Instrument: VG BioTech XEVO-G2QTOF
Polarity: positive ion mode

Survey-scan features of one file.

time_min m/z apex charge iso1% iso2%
11.62 855.558 3.9e2 - - -
11.62 349.180 3.4e2 - - -
11.62 788.588 3.2e2 1 55 -
11.62 811.561 2.9e2 - - -
11.62 788.635 2.9e2 1 80 -
11.62 833.628 2.6e2 - - -
11.62 656.548 2.5e2 - - -
11.62 920.682 2.2e2 - - -
11.62 684.568 2.1e2 - - -
11.62 591.403 2.1e2 - - -
11.62 102.090 1.9e2 - - -
11.62 746.597 1.3e2 - - -
11.62 281.247 1.3e2 - - -
11.62 465.440 1.3e2 - - -
11.63 596.506 3.0e2 - - -
11.63 899.590 2.7e2 - - -
11.63 458.326 2.5e2 - - -
11.63 464.428 2.1e2 - - -
11.63 419.373 1.7e2 - - -
11.63 553.482 1.6e2 - - -
11.63 191.959 1.3e2 - - -
11.63 115.086 1.2e2 - - -
11.65 745.584 3.0e2 - - -
11.65 876.665 2.6e2 1 50 -
11.65 351.194 1.9e2 - - -
11.65 420.410 1.8e2 - - -
11.66 679.468 3.4e2 - - -
11.66 502.366 3.4e2 - - -
11.66 170.096 2.8e2 - - -
11.66 856.559 1.7e2 - - -
11.66 481.423 1.5e2 - - -
11.66 367.178 1.5e2 - - -
11.66 812.548 1.5e2 - - -
11.67 679.448 3.4e2 - - -
11.68 182.190 2.6e2 - - -
11.68 284.330 2.3e2 - - -
11.68 860.672 1.8e2 - - -
11.68 111.091 1.6e2 - - -
11.68 279.099 1.6e2 - - -
11.68 353.207 1.3e2 - - -
11.68 767.497 1.2e2 - - -
11.68 277.108 1.2e2 - - -
11.68 114.092 1.2e2 - - -
11.71 700.557 3.8e2 - - -
11.71 289.143 3.8e2 - - -
11.71 142.123 2.6e2 - - -
11.71 235.180 1.8e2 - - -
11.71 191.962 1.6e2 - - -
11.72 111.020 2.6e2 - - -
11.72 413.181 1.2e2 - - -
11.73 391.281 2.9e2 - - -
11.73 235.177 2.5e2 - - -
11.73 457.333 2.1e2 - - -
11.73 112.089 1.9e2 - - -
11.73 355.414 1.8e2 - - -
11.73 399.208 1.3e2 - - -
11.73 295.222 1.5e2 - - -
11.73 103.128 1.4e2 - - -
11.73 233.076 1.3e2 - - -
11.74 236.963 2.3e2 - - -
11.74 793.235 2.2e2 - - -
11.74 509.234 2.2e2 1 19 -
11.74 182.194 1.5e2 - - -
11.75 207.160 3.8e2 - - -
11.75 457.277 2.8e2 - - -
11.75 142.098 2.6e2 - - -
11.75 356.278 1.7e2 - - -
11.75 275.126 1.5e2 - - -
11.76 251.187 2.7e2 - - -
11.76 142.095 2.6e2 - - -
11.76 590.420 2.0e2 - - -
11.76 235.135 1.8e2 - - -
11.76 293.204 1.4e2 - - -
11.76 415.178 1.3e2 - - -
11.77 86.080 1.5e2 - - -
11.77 365.175 2.5e2 - - -
11.77 420.325 1.9e2 - - -
11.77 284.324 1.7e2 - - -
11.77 88.075 1.2e2 - - -
11.77 297.239 1.2e2 - - -
11.78 335.198 3.2e2 - - -
11.78 722.489 2.6e2 - - -
11.78 677.450 2.2e2 - - -
11.78 235.182 1.8e2 - - -
11.78 128.108 1.6e2 - - -
11.79 367.172 1.2e2 - - -
11.79 765.522 3.4e2 - - -
11.79 391.274 1.6e2 - - -
11.80 349.174 3.9e2 - - -
11.80 399.194 2.6e2 - - -
11.80 242.290 1.9e2 - - -
11.80 854.567 1.5e2 - - -
11.80 279.105 1.4e2 - - -
11.81 897.578 2.4e2 - - -
11.81 275.131 1.9e2 - - -
11.81 136.019 1.7e2 - - -
11.81 189.955 1.5e2 - - -
11.81 105.954 1.5e2 - - -
11.81 399.173 1.4e2 - - -
11.81 810.552 1.2e2 - - -
11.83 191.962 2.4e2 - - -
11.83 351.197 2.0e2 - - -
11.83 151.098 1.7e2 - - -
11.83 189.964 1.3e2 - - -
11.85 236.143 3.8e2 - - -
11.85 295.229 2.1e2 - - -
11.85 251.181 2.1e2 - - -
11.85 252.219 1.8e2 - - -
11.85 233.082 1.6e2 - - -
11.86 104.109 1.6e2 - - -
11.86 337.215 1.2e2 - - -
11.87 349.179 3.3e2 - - -
11.87 637.390 2.6e2 - - -
11.87 335.193 2.4e2 - - -
11.87 369.198 1.2e2 - - -
11.88 365.166 2.3e2 - - -
11.88 309.230 2.3e2 - - -
11.88 367.192 2.3e2 - - -
11.88 347.183 1.9e2 - - -
11.88 354.420 1.8e2 - - -
11.88 231.098 1.7e2 - - -
11.88 413.176 1.6e2 - - -
11.88 331.152 1.2e2 - - -
11.89 284.336 3.0e2 - - -
11.89 234.962 2.9e2 - - -
11.89 104.107 2.6e2 - - -
11.89 233.076 1.5e2 - - -
11.89 277.109 1.4e2 - - -
11.89 765.503 1.4e2 - - -
11.89 282.219 1.4e2 - - -
11.90 228.199 2.9e2 - - -
11.90 633.440 1.5e2 - - -
11.91 433.332 1.7e2 - - -
11.91 383.180 1.4e2 - - -
11.91 279.230 1.2e2 - - -
11.92 279.097 2.8e2 - - -
11.92 335.202 2.6e2 - - -
11.92 765.529 2.3e2 - - -
11.92 136.024 1.9e2 - - -
11.92 399.187 1.8e2 - - -
11.94 242.288 3.3e2 - - -
11.94 102.074 2.4e2 - - -
11.94 883.596 1.5e2 - - -
11.94 355.412 1.4e2 - - -
11.94 501.351 1.3e2 - - -
11.95 235.177 2.3e2 - - -
11.95 111.020 1.8e2 - - -
11.95 141.137 1.4e2 - - -
11.95 100.113 1.2e2 - - -
11.96 142.122 1.9e2 - - -
11.96 312.327 1.8e2 - - -
11.96 142.094 1.2e2 - - -
11.99 207.155 3.6e2 - - -
11.99 351.191 2.6e2 - - -
11.99 729.603 2.0e2 - - -
11.99 861.661 1.7e2 - - -
11.99 151.098 1.6e2 - - -
12.00 838.556 2.9e2 - - -
12.01 882.586 3.9e2 - - -
12.01 170.092 2.9e2 - - -
12.01 728.606 2.0e2 - - -
12.01 413.173 2.0e2 - - -
12.01 353.208 1.9e2 - - -
12.01 367.186 2.0e2 - - -
12.01 817.635 1.3e2 - - -
12.01 415.189 1.3e2 - - -
12.02 86.077 1.6e2 - - -
12.02 102.092 1.3e2 - - -
12.02 773.622 1.2e2 - - -
12.02 375.216 1.2e2 - - -
12.03 640.525 3.9e2 - - -
12.03 661.477 3.6e2 - - -
12.03 113.107 1.5e2 - - -
12.03 970.671 1.3e2 - - -
12.03 293.204 1.2e2 - - -
12.04 969.639 2.5e2 - - -
12.04 860.656 2.2e2 - - -
12.04 355.417 1.7e2 - - -
12.04 289.153 1.3e2 - - -
12.05 860.675 2.7e2 - - -
12.05 794.529 2.6e2 - - -
12.05 529.396 2.6e2 - - -
12.05 712.594 2.0e2 - - -
12.05 191.958 1.7e2 - - -
12.05 365.181 1.6e2 - - -
12.05 103.127 1.4e2 - - -
12.05 111.090 1.3e2 - - -
12.05 59.061 1.2e2 - - -
12.05 662.471 2.9e2 - - -
12.05 399.194 2.8e2 - - -
12.05 242.286 2.8e2 - - -
12.05 235.181 2.4e2 - - -
12.05 839.571 2.3e2 - - -
12.05 112.017 1.4e2 - - -
12.05 685.559 1.4e2 - - -
12.05 243.286 1.3e2 - - -
12.06 234.968 2.5e2 - - -
12.06 129.064 2.3e2 - - -
12.06 136.020 2.3e2 - - -
12.06 103.954 2.2e2 - - -
